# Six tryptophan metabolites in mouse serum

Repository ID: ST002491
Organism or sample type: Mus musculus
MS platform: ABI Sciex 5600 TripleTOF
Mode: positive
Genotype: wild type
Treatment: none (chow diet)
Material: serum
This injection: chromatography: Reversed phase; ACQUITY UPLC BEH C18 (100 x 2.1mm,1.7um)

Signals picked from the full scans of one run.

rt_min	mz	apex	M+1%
12.09	534.3167	3.2e3	26
12.22	455.2242	5.9e3	19
12.22	309.1305	4.8e3	18
12.26	302.2147	9.1e3	-
12.26	397.2186	4.2e3	21
12.30	425.2136	2.2e5	34
12.30	403.2325	1.1e5	24
12.30	385.2218	2.6e4	-
12.30	257.1746	9.5e3	-
12.30	420.2585	8.3e3	-
12.30	459.1518	6.4e3	-
12.30	448.2899	5.7e3	19
12.30	461.1479	2.4e3	-
12.35	373.2742	3.7e4	-
12.35	355.2632	2.7e4	-
12.35	391.2839	4.4e3	-
12.43	325.1983	8.8e4	32
12.43	285.2062	5.0e4	-
12.43	303.2169	3.9e4	-
12.43	229.1433	6.1e3	-
12.43	357.2785	5.7e3	-
12.48	536.3326	4.7e3	30
12.52	469.2405	3.1e4	23
12.52	429.2480	1.0e4	31
12.56	464.2825	3.0e4	29
12.61	439.2293	1.9e5	-
12.61	417.2477	8.6e4	30
12.61	473.1677	1.1e4	-
12.61	229.1432	9.6e3	-
12.61	462.3058	7.7e3	27
12.61	257.1747	3.8e3	-
12.65	616.1752	2.8e3	-
12.69	483.2562	1.4e4	27
12.69	367.2094	1.2e4	-
12.69	411.2353	1.1e4	-
12.69	443.2637	4.9e3	-
12.69	371.2436	3.7e3	-
12.74	584.3337	3.5e4	29
12.74	370.2953	2.2e4	23
12.74	311.1831	1.4e4	-
12.74	606.3160	8.7e3	36
12.74	524.2782	4.7e3	-
12.74	241.1796	4.3e3	-
12.74	566.3231	3.9e3	33
12.78	560.3337	2.8e4	29
12.78	582.3154	5.7e3	36
12.82	383.2401	5.1e3	-
12.87	378.2399	1.6e4	19
12.91	453.2458	1.1e5	-
12.91	413.2532	1.9e4	-
12.91	339.2143	1.7e4	-
12.91	299.2214	9.5e3	-
12.95	500.3032	2.9e4	28
12.95	482.2927	1.2e4	29
12.95	522.2852	8.4e3	41
12.95	562.3500	3.7e3	28
12.95	544.2672	2.7e3	28
12.99	597.2502	4.7e3	46
12.99	465.2475	3.2e3	28
13.04	415.2115	7.2e4	35
13.04	437.1933	6.6e4	29
13.04	369.3513	7.7e3	-
13.04	385.2580	2.7e3	-
13.08	460.2691	2.2e4	-
13.08	337.2348	8.1e3	-
13.08	425.2528	3.3e3	-
13.12	445.2800	3.1e5	-
13.12	497.2723	1.6e4	-
13.12	475.2897	7.3e3	-
13.12	457.2799	3.7e3	-
13.17	467.2616	4.0e5	21
13.17	828.5498	3.7e4	-
13.17	516.3068	4.2e3	-
13.17	370.3544	2.5e3	34
13.21	511.2879	7.0e3	-
13.21	805.5526	6.8e3	-
13.21	730.5368	4.5e3	-
13.21	471.2992	2.8e3	-
13.21	651.4288	2.6e3	-
13.21	397.1831	2.4e3	-
13.21	804.0039	2.3e3	-
13.25	353.2290	7.4e3	-
13.25	492.3074	5.6e3	-
13.25	431.7485	2.8e3	75
13.30	257.1749	2.0e5	-
13.34	429.3720	3.6e3	-
13.34	701.5569	3.3e3	-
13.38	380.2555	1.6e5	21
13.38	357.2781	6.4e4	-
13.38	481.2770	2.9e4	-
13.38	804.5499	1.0e4	-
13.38	784.5749	8.3e3	-
13.43	468.3074	1.2e5	-
13.43	490.2890	1.2e4	-
13.47	542.3220	8.9e5	35
13.47	564.3048	7.3e4	29
13.47	500.2763	4.9e4	27
13.51	566.3215	1.5e4	-
13.51	538.4222	5.4e3	57
13.51	709.4693	3.8e3	-
13.51	890.7616	3.3e3	-
13.51	814.8025	3.1e3	41
13.51	792.5521	2.7e3	46
13.51	636.3898	2.5e3	-
13.51	753.4944	2.4e3	-
13.51	748.5423	2.4e3	-
13.56	806.5685	3.2e5	47
13.56	518.3232	3.1e5	-
13.56	519.3266	2.0e5	-
13.56	382.2713	8.5e4	-
13.56	782.5679	7.5e4	48
13.56	540.3048	3.1e4	25
13.56	829.5532	1.6e4	-
13.56	506.3231	8.7e3	-
13.56	768.5524	3.5e3	56
13.56	831.5645	2.9e3	-
13.56	478.3285	2.7e3	-
13.56	785.5780	2.4e3	-
13.60	756.5520	3.8e4	44
13.60	764.5209	1.7e4	-
13.60	534.3149	8.3e3	-
13.60	729.5884	4.9e3	46
13.60	779.5385	3.7e3	-
13.60	445.3672	3.2e3	-
13.60	766.5287	3.1e3	-
13.60	496.3734	3.0e3	-
13.60	685.9484	2.5e3	-
13.60	650.4030	2.4e3	-
13.64	494.3233	5.9e5	26
13.64	516.3054	4.6e4	26
13.64	732.5521	1.6e4	-
13.64	522.2839	4.7e3	-
13.64	622.4059	3.9e3	-
13.64	678.4063	2.4e3	55
13.69	678.4665	6.3e3	-
13.69	855.5647	4.2e3	-
13.69	476.3130	2.7e3	-
13.69	899.5887	2.4e3	-
13.73	301.2160	1.5e4	-
13.73	811.5342	2.9e3	65
13.73	706.5374	2.7e3	-
13.77	542.3222	7.7e4	-
13.77	496.3377	1.1e4	-
13.77	288.6339	8.6e3	-
13.77	560.2980	5.6e3	-
13.77	820.4612	3.2e3	-
13.81	568.3391	2.4e6	38
13.81	526.2929	2.5e5	31
13.81	590.3220	1.0e5	36
13.81	548.2725	1.0e4	-
13.81	312.6337	1.0e4	-
13.86	544.3394	1.4e6	-
13.86	545.3423	1.0e6	10
13.86	502.2922	1.5e5	29
13.86	566.3215	6.0e4	47
13.86	483.3251	1.2e4	-
13.86	613.8764	8.5e3	-
13.86	551.1075	6.9e3	-
13.86	662.4327	2.4e3	-
13.90	520.3387	3.3e6	34
13.90	478.2924	3.0e4	26
13.90	588.3731	1.0e4	-
13.90	589.4348	5.4e3	-
13.94	542.3220	1.1e5	23
13.94	526.9587	1.2e4	49
13.94	807.4682	7.1e3	-
13.94	502.3291	5.6e3	-
13.94	623.4362	5.1e3	-
13.94	289.6317	3.6e3	-
13.94	679.4652	2.5e3	-
13.99	607.3824	4.0e3	-
13.99	651.4049	2.9e3	-
13.99	626.9215	2.8e3	110
13.99	822.6007	2.5e3	-
14.03	570.3552	2.1e5	-
14.03	808.5743	2.9e4	-
14.03	343.2854	2.1e4	42
14.03	529.3111	6.9e3	-
14.03	784.5744	5.2e3	-
14.03	582.8945	3.7e3	-
14.03	869.5791	3.6e3	-
14.03	574.3790	2.4e3	68
14.03	571.9020	2.4e3	-
14.07	508.3395	4.7e4	26
14.07	530.3213	7.6e3	-
14.07	770.5627	3.0e3	-
14.12	496.3384	1.6e6	33
14.12	518.3211	1.5e5	24
14.16	782.5669	5.0e4	-
14.16	395.2202	1.8e4	21
14.16	803.5379	8.1e3	-
14.16	812.5356	5.6e3	-
14.16	623.5009	3.6e3	-
14.16	354.1946	3.4e3	-
14.16	677.9510	3.2e3	-
14.16	393.2199	3.2e3	-
14.16	717.5542	3.0e3	-
14.16	267.6469	2.3e3	-
14.20	303.2316	2.3e5	-
14.20	806.5685	2.1e5	51
14.20	703.5735	1.7e5	46
14.20	756.5529	5.0e4	39
14.20	828.5498	3.9e4	50
14.20	780.5518	3.8e4	58
14.20	732.5524	3.4e4	41
14.20	764.5209	3.0e4	42
14.20	725.5565	2.3e4	49
14.20	830.5651	2.0e4	46
14.20	804.5510	1.2e4	53
14.20	790.5553	1.0e4	50
14.20	778.5348	9.5e3	62
14.20	754.5339	9.1e3	38
14.20	802.5330	8.6e3	-
14.20	676.4177	3.9e3	-
14.20	633.9253	3.6e3	52
14.20	782.3394	2.4e3	-
14.20	644.9479	2.3e3	-
14.25	546.3549	1.3e6	39
14.25	568.3374	1.5e5	30
14.25	504.3071	1.7e4	-
14.29	592.4089	2.8e3	-
14.29	934.5310	2.5e3	-
14.33	991.6723	3.2e6	64
14.33	496.3391	3.1e6	36
14.33	994.6810	9.1e4	-
14.33	454.2923	3.1e4	-
14.33	562.8341	1.1e4	-
14.33	478.3284	1.0e4	-
14.33	563.9001	7.5e3	-
14.33	503.8152	6.3e3	-
14.33	523.3002	4.9e3	-
14.38	524.2990	1.8e4	48
14.38	502.8061	1.1e4	-
14.38	276.6328	4.9e3	-
14.42	399.2522	5.2e3	-
14.42	805.5475	3.7e3	-
14.42	706.9750	3.4e3	120
14.42	297.1460	3.0e3	-
14.46	703.5737	1.1e5	42
14.46	343.2852	2.7e4	48
14.46	608.4631	8.6e3	-
14.46	570.3680	4.8e3	-
14.46	611.9150	4.0e3	-
14.46	400.7645	3.8e3	-
14.46	567.8889	3.6e3	-
14.46	684.9581	3.5e3	-
14.46	581.3876	2.5e3	-
14.51	665.4245	2.8e3	-
14.51	545.8737	2.7e3	-
14.51	878.5373	2.3e3	-
14.55	640.9325	2.9e3	-
14.55	643.4390	2.4e3	-
14.59	522.3540	1.6e6	50
14.59	544.3372	1.1e5	26
14.59	480.3074	3.7e4	29
14.59	540.3646	1.7e4	-
14.59	289.6405	1.1e4	-
14.59	290.6394	4.4e3	-
14.59	805.0118	3.9e3	-
14.63	590.5162	9.0e3	-
14.63	528.9859	7.4e3	-
14.63	526.3649	4.2e3	-
14.63	641.9286	3.6e3	-
14.68	572.3703	1.9e4	22
14.68	609.4684	4.6e3	22
14.68	549.3675	3.6e3	-
14.68	883.5891	3.4e3	-
14.68	735.9992	3.3e3	-
14.68	838.5531	2.5e3	-
14.68	822.5497	2.5e3	-
14.72	482.3589	8.4e4	-
14.72	764.5211	2.3e4	-
14.72	675.5424	7.0e3	52
14.72	643.4135	3.3e3	53
14.72	618.9214	2.9e3	84
14.76	725.5552	9.4e3	-
14.76	329.2696	3.1e3	30
14.76	716.4545	2.6e3	53
14.94	548.3698	1.2e5	-
14.94	464.3121	6.5e3	-
14.94	550.3764	5.1e3	-
14.98	510.3538	4.1e5	28
14.98	532.3358	5.3e4	27
14.98	508.3750	3.6e4	28
14.98	723.4279	1.4e4	-
14.98	594.3748	6.6e3	-
14.98	468.3068	5.6e3	-
14.98	598.3854	3.6e3	-
15.02	590.3816	2.7e4	26
15.02	672.4350	2.6e3	48
15.07	878.5404	2.6e3	56
15.07	608.3911	2.6e3	-
15.11	780.5529	2.0e5	39
15.11	807.5721	1.0e5	20
15.11	283.2628	7.7e4	22
15.11	802.5348	3.5e4	55
15.11	265.2524	3.5e4	21
15.11	828.5503	3.0e4	51
15.11	830.5660	2.5e4	-
15.11	732.5519	2.2e4	48
15.11	804.5489	1.6e4	44
15.11	380.2090	1.1e4	28
15.11	719.5673	6.3e3	39
15.11	754.5348	6.2e3	57
15.11	339.1822	4.1e3	27
15.11	247.2420	4.0e3	22
15.11	853.5534	2.9e3	-
15.11	795.5693	2.8e3	-
15.15	778.5352	7.8e3	54
15.15	770.5679	5.1e3	-
15.15	409.2560	3.1e3	31
15.15	816.5814	2.4e3	-
15.24	536.3709	1.6e4	30
15.28	666.4320	6.9e3	41
15.33	277.2161	7.3e3	-
15.33	353.2681	4.1e3	-
15.45	524.3705	8.3e5	40
15.45	546.3529	8.6e4	25
15.45	482.3237	1.6e4	28
15.45	290.6490	5.0e3	-
15.45	506.3614	3.2e3	-
15.50	383.3665	8.7e3	28
15.50	592.6606	4.5e3	-
15.50	531.0106	2.9e3	-
15.50	679.4414	2.9e3	-
15.50	826.5345	2.8e3	-
15.50	767.5729	2.8e3	-
15.50	622.4081	2.4e3	-
15.54	794.5656	7.5e3	-
15.54	852.5505	5.4e3	61
15.54	772.5505	4.5e3	31
15.54	787.6063	4.1e3	23
15.54	502.3285	3.1e3	-
15.54	774.5593	2.9e3	-
15.54	401.2891	2.9e3	-
15.54	864.5614	2.7e3	-
15.54	478.3287	2.6e3	27
15.54	753.5877	2.5e3	-
15.54	813.5434	2.5e3	-
15.54	865.5575	2.5e3	-
15.54	886.5370	2.4e3	-
15.58	792.5744	4.3e3	34
15.63	790.5577	6.4e3	50
15.63	431.7484	2.6e3	53
15.67	429.3723	8.4e3	38
15.67	731.6044	6.4e3	-
15.71	806.5685	1.7e5	-
15.71	756.5524	2.7e4	-
15.71	831.5694	1.2e4	-
15.71	833.5833	4.0e3	-
15.71	336.3256	2.6e3	-
15.76	550.3861	7.2e3	-
15.84	524.3701	2.9e6	38
15.84	546.3527	1.1e5	30
15.84	552.3306	2.0e4	61
15.84	814.5133	1.3e4	93
15.84	290.6492	8.6e3	28
15.84	506.3600	7.4e3	-
15.84	593.7234	6.2e3	-
15.84	543.3442	4.6e3	-
15.84	805.0266	3.5e3	-
15.89	482.3239	5.0e4	29
15.89	592.6615	9.1e3	-
15.89	531.0139	9.1e3	-
15.89	551.3312	5.5e3	-
15.89	281.6625	4.5e3	-
15.89	550.8283	2.5e3	-
15.93	311.1628	4.2e3	-
15.93	291.6463	3.3e3	-
15.93	312.1585	3.0e3	-
15.93	289.6488	2.4e3	-
15.97	802.5340	5.4e3	-
16.02	780.5515	2.8e4	-
16.02	705.5876	4.8e3	44
16.02	636.4191	3.0e3	-
16.02	502.3280	2.6e3	28
16.06	336.2778	5.7e3	16
16.06	638.4015	3.0e3	-
16.10	303.2319	4.4e4	-
16.10	689.5580	1.9e4	45
16.10	429.3723	8.6e3	-
16.15	550.3861	1.1e5	27
16.15	572.3678	1.1e4	-
16.15	508.3387	3.4e3	-
16.15	374.3034	3.2e3	-
16.19	352.3201	4.6e3	-
16.23	355.2835	5.3e3	-
16.32	279.2318	1.0e5	25
16.32	335.1512	8.1e3	-
16.32	852.5485	7.1e3	63
16.32	261.2211	3.8e3	-
16.32	337.1484	3.3e3	-
16.32	711.5398	2.9e3	-
16.36	552.4011	2.9e3	48
16.36	508.3745	2.7e3	-
16.40	466.3287	8.9e3	-
16.45	437.2865	4.6e3	-
16.45	283.2626	3.5e3	-
16.49	510.3914	2.4e4	29
16.49	538.3854	6.2e3	28
